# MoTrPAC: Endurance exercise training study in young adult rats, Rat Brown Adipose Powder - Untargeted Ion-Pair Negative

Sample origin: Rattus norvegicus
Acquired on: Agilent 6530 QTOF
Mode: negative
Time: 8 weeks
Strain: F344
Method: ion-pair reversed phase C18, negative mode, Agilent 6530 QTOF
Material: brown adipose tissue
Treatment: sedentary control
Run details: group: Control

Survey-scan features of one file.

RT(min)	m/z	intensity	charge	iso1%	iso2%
7.57	302.988	2.8e3	-	-	-
7.58	415.002	5.1e3	-	-	-
7.58	490.989	4.8e3	-	-	-
7.58	408.987	4.4e3	-	-	-
7.58	572.989	3.6e3	-	-	-
7.58	332.998	3.3e3	-	-	-
7.58	242.966	2.4e3	-	-	-
7.60	254.966	2.6e3	-	-	-
7.60	600.960	2.4e3	-	-	-
7.62	390.144	5.1e3	-	-	-
7.62	199.023	4.3e3	-	-	-
7.62	335.011	2.4e3	-	-	-
7.62	374.928	2.3e3	-	-	-
7.63	398.982	1.2e4	1	18	-
7.63	374.993	1.1e4	1	18	-
7.63	143.992	1.1e4	-	-	-
7.63	296.186	7.3e3	1	23	-
7.63	456.994	6.2e3	1	21	-
7.63	580.986	5.4e3	-	-	-
7.63	292.990	4.8e3	-	-	-
7.63	201.999	3.1e3	-	-	-
7.63	390.002	2.6e3	-	-	-
7.63	286.972	2.5e3	-	-	-
7.63	628.993	2.4e3	-	-	-
7.65	454.174	5.6e3	-	-	-
7.65	131.946	3.9e3	-	-	-
7.65	511.018	3.4e3	-	-	-
7.65	445.003	3.3e3	-	-	-
7.65	425.033	3.3e3	-	-	-
7.65	540.973	3.0e3	-	-	-
7.65	472.147	3.0e3	-	-	-
7.65	368.972	2.6e3	-	-	-
7.65	499.987	2.5e3	-	-	-
7.65	446.962	2.5e3	-	-	-
7.65	476.957	2.5e3	-	-	-
7.65	574.956	2.3e3	-	-	-
7.67	387.026	1.1e4	-	-	-
7.67	480.986	8.9e3	1	18	47
7.67	316.980	8.5e3	-	-	-
7.67	416.983	5.3e3	-	-	-
7.67	258.992	3.5e3	-	-	-
7.67	514.983	3.3e3	-	-	-
7.67	465.988	2.8e3	-	-	-
7.67	604.972	2.6e3	-	-	-
7.67	680.962	2.5e3	-	-	-
7.67	669.006	2.3e3	-	-	-
7.68	463.013	1.2e4	1	18	-
7.68	440.966	5.5e3	1	40	-
7.68	434.953	4.4e3	-	-	-
7.68	545.015	3.4e3	-	-	-
7.68	538.998	3.1e3	-	-	-
7.68	460.191	2.8e3	-	-	-
7.68	638.971	2.4e3	-	-	-
7.68	589.979	2.3e3	-	-	-
7.70	306.051	8.1e3	-	-	-
7.70	115.921	5.9e3	-	-	-
7.70	400.983	5.3e3	-	-	-
7.70	469.029	4.9e3	-	-	-
7.70	438.991	4.4e3	-	-	-
7.70	507.979	4.3e3	-	-	-
7.70	459.245	4.1e3	-	-	-
7.70	562.986	3.8e3	-	-	-
7.70	382.989	3.7e3	-	-	-
7.70	598.960	3.5e3	1	52	59
7.70	622.974	3.3e3	1	36	-
7.70	185.044	2.9e3	-	-	-
7.72	407.019	1.1e4	1	21	-
7.72	587.004	6.6e3	-	-	-
7.72	372.171	6.5e3	1	20	-
7.72	489.023	6.2e3	1	28	-
7.72	522.968	5.6e3	1	34	-
7.72	347.012	5.4e3	-	-	-
7.72	556.972	5.3e3	-	-	-
7.72	223.021	5.2e3	-	-	-
7.72	356.994	5.0e3	-	-	-
7.72	176.989	5.0e3	-	-	-
7.72	425.973	4.7e3	-	-	-
7.72	511.227	4.3e3	1	40	-
7.72	318.976	4.3e3	-	-	-
7.72	334.978	3.9e3	-	-	-
7.72	464.991	3.9e3	-	-	-
7.72	571.024	3.7e3	-	-	-
7.72	546.992	3.6e3	1	41	-
7.72	378.188	3.5e3	-	-	-
7.72	300.010	3.4e3	-	-	-
7.72	117.930	3.4e3	-	-	-
7.72	476.964	3.1e3	-	-	-
7.72	426.021	2.9e3	-	-	-
7.72	261.030	2.9e3	-	-	-
7.72	478.952	2.8e3	-	-	-
7.72	673.019	2.6e3	-	-	-
7.72	536.177	2.6e3	-	-	-
7.72	662.987	2.5e3	-	-	-
7.72	442.973	2.5e3	-	-	-
7.72	375.149	2.3e3	-	-	-
7.73	482.997	6.0e3	1	27	-
7.73	409.993	5.7e3	-	-	-
7.73	651.037	4.5e3	-	-	-
7.73	629.054	3.9e3	-	-	-
7.73	119.948	3.8e3	-	-	-
7.73	215.923	3.7e3	-	-	-
7.73	524.981	3.5e3	-	-	-
7.73	445.009	3.1e3	-	-	-
7.73	483.962	2.7e3	-	-	-
7.73	501.959	2.6e3	-	-	-
7.73	560.951	2.5e3	-	-	-
7.73	457.150	2.5e3	-	-	-
7.73	494.200	2.5e3	-	-	-
7.73	578.167	2.4e3	-	-	-
7.73	611.146	2.3e3	-	-	-
7.75	341.022	7.6e3	-	-	-
7.75	343.969	3.9e3	-	-	-
7.75	299.160	3.3e3	-	-	-
7.75	188.019	3.1e3	-	-	-
7.75	520.987	3.0e3	-	-	-
7.75	491.995	2.9e3	-	-	-
7.75	277.182	2.6e3	-	-	-
7.75	485.978	2.5e3	-	-	-
7.75	103.041	2.5e3	-	-	-
7.77	343.999	4.2e3	-	-	-
7.77	301.981	3.9e3	-	-	-
7.77	319.955	3.6e3	-	-	-
7.77	429.017	3.6e3	-	-	-
7.77	210.008	3.3e3	-	-	-
7.78	363.004	4.1e3	-	-	-
7.78	430.965	2.9e3	-	-	-
7.78	364.963	2.8e3	-	-	-
7.78	436.982	2.5e3	-	-	-
7.80	259.023	1.1e4	-	-	-
7.80	219.979	9.1e3	-	-	-
7.80	200.955	7.7e3	-	-	-
7.80	282.958	6.0e3	-	-	-
7.80	222.953	4.0e3	-	-	-
7.80	512.969	3.9e3	-	-	-
7.80	285.933	3.2e3	-	-	-
7.80	194.938	2.6e3	-	-	-
7.80	451.001	2.5e3	-	-	-
7.80	361.920	2.5e3	-	-	-
7.82	253.969	1.1e4	-	-	-
7.82	168.991	1.1e4	-	-	-
7.82	360.971	8.6e3	-	-	-
7.82	338.990	8.1e3	-	-	-
7.82	276.942	7.7e3	-	-	-
7.82	250.994	4.9e3	-	-	-
7.82	383.984	4.1e3	-	-	-
7.82	445.948	4.1e3	-	-	-
7.82	279.917	3.8e3	-	-	-
7.82	181.948	3.0e3	-	-	-
7.82	338.947	2.6e3	-	-	-
7.82	335.972	2.4e3	-	-	-
7.83	326.981	3.5e3	-	-	-
7.83	161.914	3.0e3	-	-	-
7.85	268.917	2.9e3	-	-	-
7.87	583.058	4.7e3	1	21	-
7.87	706.992	3.2e3	1	27	-
7.88	839.041	1.1e4	1	27	17
7.88	429.989	9.8e3	-	-	-
7.88	511.037	7.0e3	1	20	-
7.88	495.042	6.9e3	1	14	-
7.88	481.017	6.7e3	-	-	-
7.88	861.025	5.5e3	1	42	15
7.88	685.011	5.2e3	-	-	-
7.88	1163.078	5.2e3	1	35	29
7.88	509.017	4.4e3	1	23	-
7.88	441.946	4.1e3	-	-	-
7.88	524.982	3.4e3	1	33	-
7.88	483.991	3.1e3	-	-	-
7.88	946.007	2.5e3	-	-	-
7.88	854.997	2.5e3	-	-	-
7.88	520.973	2.3e3	-	-	-
7.90	754.025	1.2e4	1	23	11
7.90	492.983	1.2e4	1	12	9
7.90	423.971	1.2e4	-	-	-
7.90	386.025	9.7e3	-	-	-
7.90	503.000	7.7e3	1	18	-
7.90	486.967	7.2e3	-	-	-
7.90	438.970	6.9e3	-	-	-
7.90	1009.047	6.7e3	1	36	23
7.90	691.028	5.9e3	-	-	-
7.90	302.003	5.6e3	-	-	-
7.90	1031.028	4.2e3	-	-	-
7.90	599.986	4.1e3	1	34	-
7.90	1185.058	4.1e3	1	42	34
7.90	767.022	2.8e3	-	-	-
7.90	1094.023	2.7e3	1	56	-
7.90	211.002	2.7e3	-	-	-
7.90	517.022	2.7e3	-	-	-
7.90	449.057	2.7e3	-	-	-
7.90	442.984	2.6e3	1	28	-
7.90	553.048	2.4e3	-	-	-
7.90	523.949	2.3e3	-	-	-
7.92	748.007	6.2e3	1	32	-
7.92	280.023	5.7e3	-	-	-
7.92	505.976	4.3e3	-	-	-
7.92	1100.043	3.8e3	1	37	-
7.92	769.990	3.3e3	-	-	-
7.92	527.960	3.2e3	-	-	-
7.92	508.949	2.9e3	-	-	-
7.92	124.985	2.7e3	-	-	-
7.92	745.033	2.4e3	-	-	-
